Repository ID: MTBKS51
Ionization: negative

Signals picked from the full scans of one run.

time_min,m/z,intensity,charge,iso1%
4.07,926.340,1.1e1,-,-
4.07,873.297,6.8e0,-,-
4.08,879.339,5.8e1,-,-
4.08,519.189,3.0e1,-,-
4.09,178.981,9.0e0,-,-
4.09,118.996,8.8e0,-,-
4.10,145.932,1.0e1,-,-
4.11,747.260,3.8e1,1,49
4.11,757.206,2.5e1,-,-
4.11,709.188,8.1e0,-,-
4.11,100.936,7.1e0,-,-
4.12,403.162,1.6e1,-,-
4.12,521.194,1.5e1,-,-
4.13,741.223,4.0e1,-,-
4.13,1033.382,2.9e1,-,-
4.13,749.128,2.8e1,-,-
4.13,199.099,1.6e1,-,-
4.13,134.994,1.2e1,-,-
4.13,218.878,5.1e0,-,-
4.14,361.145,3.4e1,-,-
4.14,784.183,1.6e1,-,-
4.15,1343.351,3.3e1,-,-
4.15,431.188,2.2e1,-,-
4.15,567.145,1.6e1,-,-
4.16,433.209,4.8e1,1,21
4.16,173.876,8.1e0,-,-
4.17,223.065,1.6e1,-,-
4.17,676.108,6.1e0,-,-
4.19,461.147,6.1e1,-,-
4.19,729.231,2.0e1,-,-
4.19,532.138,1.6e1,-,-
4.19,183.021,1.6e1,-,-
4.19,487.124,9.1e0,-,-
4.19,112.988,6.1e0,-,-
4.19,468.004,1.8e1,-,-
4.19,784.159,1.1e1,-,-
4.20,137.012,5.9e1,-,-
4.20,469.987,5.2e1,-,-
4.20,133.016,5.2e1,-,-
4.20,163.040,3.3e1,-,-
4.20,439.979,1.6e1,-,-
4.21,149.027,4.1e1,-,-
4.21,552.185,3.2e1,-,-
4.21,225.042,3.1e1,-,-
4.21,164.052,2.9e1,-,-
4.21,150.036,2.8e1,-,-
4.22,747.250,2.7e1,-,-
4.22,100.933,1.0e1,-,-
4.22,121.036,7.1e0,-,-
4.23,438.178,2.1e1,-,-
4.23,115.924,1.3e1,-,-
4.23,118.994,9.1e0,-,-
4.24,747.265,2.6e1,-,-
4.24,385.121,2.2e1,-,-
4.24,718.282,9.1e0,-,-
4.25,518.172,5.9e1,-,-
4.26,692.072,6.1e1,-,-
4.26,646.062,4.3e1,-,-
4.27,162.985,1.3e1,-,-
4.27,880.346,8.1e0,-,-
4.28,183.018,2.0e1,-,-
4.28,101.028,1.6e1,-,-
4.28,173.872,1.2e1,-,-
4.28,162.899,9.1e0,-,-
4.29,402.097,4.7e1,-,-
4.29,113.028,1.0e1,-,-
4.30,190.930,7.7e0,-,-
4.30,1035.377,1.1e1,-,-
4.31,582.186,2.3e1,-,-
4.32,1359.353,2.2e1,-,-
4.33,267.094,2.4e1,-,-
4.33,134.988,1.3e1,-,-
4.33,615.200,9.1e0,-,-
4.34,871.337,5.6e1,-,-
4.34,518.174,4.6e1,-,-
4.35,871.329,6.0e1,-,-
4.35,763.281,2.1e1,-,-
4.35,206.976,1.4e1,-,-
4.35,112.987,9.1e0,-,-
4.36,740.217,5.2e1,-,-
4.36,756.215,1.6e1,-,-
4.36,965.301,1.1e1,-,-
4.37,755.226,5.2e1,-,-
4.37,146.941,1.6e1,-,-
4.37,186.118,8.1e0,-,-
4.38,825.229,1.9e1,-,-
4.38,676.266,1.6e1,-,-
4.38,179.062,8.1e0,-,-
4.38,870.353,4.1e0,-,-
4.39,431.202,2.0e1,-,-
4.39,531.133,6.1e0,-,-
4.39,726.217,6.1e0,-,-
4.40,523.220,5.2e1,1,42
4.40,611.199,3.7e1,-,-
4.40,102.952,2.6e1,-,-
4.40,449.150,2.0e1,-,-
4.40,145.935,1.3e1,-,-
4.40,134.991,1.3e1,-,-
4.40,1031.361,1.1e1,-,-
4.41,893.256,8.1e0,-,-
